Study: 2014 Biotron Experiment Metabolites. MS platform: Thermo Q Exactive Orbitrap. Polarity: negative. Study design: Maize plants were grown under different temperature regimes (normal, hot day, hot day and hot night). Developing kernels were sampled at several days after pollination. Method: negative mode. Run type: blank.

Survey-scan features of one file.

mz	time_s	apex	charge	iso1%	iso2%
676.0937	1008	1.9e4	-	-	-
817.6156	1008	1.9e4	-	-	-
145.9235	1008	1.6e4	-	-	-
499.2105	1008	9.0e4	-	-	-
171.9470	1008	2.3e4	-	-	-
135.0269	1008	2.2e4	-	-	-
966.5645	1009	8.2e4	-	-	-
126.9050	1009	6.2e4	-	-	-
536.1795	1009	5.5e4	-	-	-
137.0061	1009	3.7e4	-	-	-
140.9805	1009	2.4e4	-	-	-
103.0398	1009	1.5e4	-	-	-
100.9606	1009	1.4e5	-	-	-
98.9716	1009	6.5e4	-	-	-
113.0241	1009	3.4e4	-	-	-
230.9857	1009	3.4e4	-	-	-
500.2144	1009	2.7e4	-	-	-
743.4855	1009	2.3e4	-	-	-
442.8934	1009	2.1e4	-	-	-
168.9890	1009	3.2e4	-	-	-
893.4038	1009	2.9e4	1	58	-
292.9863	1009	1.8e4	-	-	-
824.5435	1010	1.2e5	-	-	-
968.5767	1010	2.9e4	-	-	-
112.8600	1010	1.9e4	-	-	-
644.9596	1010	1.5e4	-	-	-
144.9771	1010	1.2e5	-	-	-
111.0069	1010	1.0e5	-	-	-
113.1101	1010	2.4e4	-	-	-
165.0408	1010	1.9e4	-	-	-
655.1593	1010	1.7e4	-	-	-
742.5380	1011	2.7e4	-	-	-
242.9434	1011	1.7e4	-	-	-
313.0782	1011	3.6e4	1	29	-
867.4055	1011	2.9e4	-	-	-
888.5504	1011	1.8e4	-	-	-
318.9522	1011	1.8e4	-	-	-
266.0879	1011	1.8e4	-	-	-
127.0399	1011	1.6e4	-	-	-
925.3766	1012	1.2e5	-	-	-
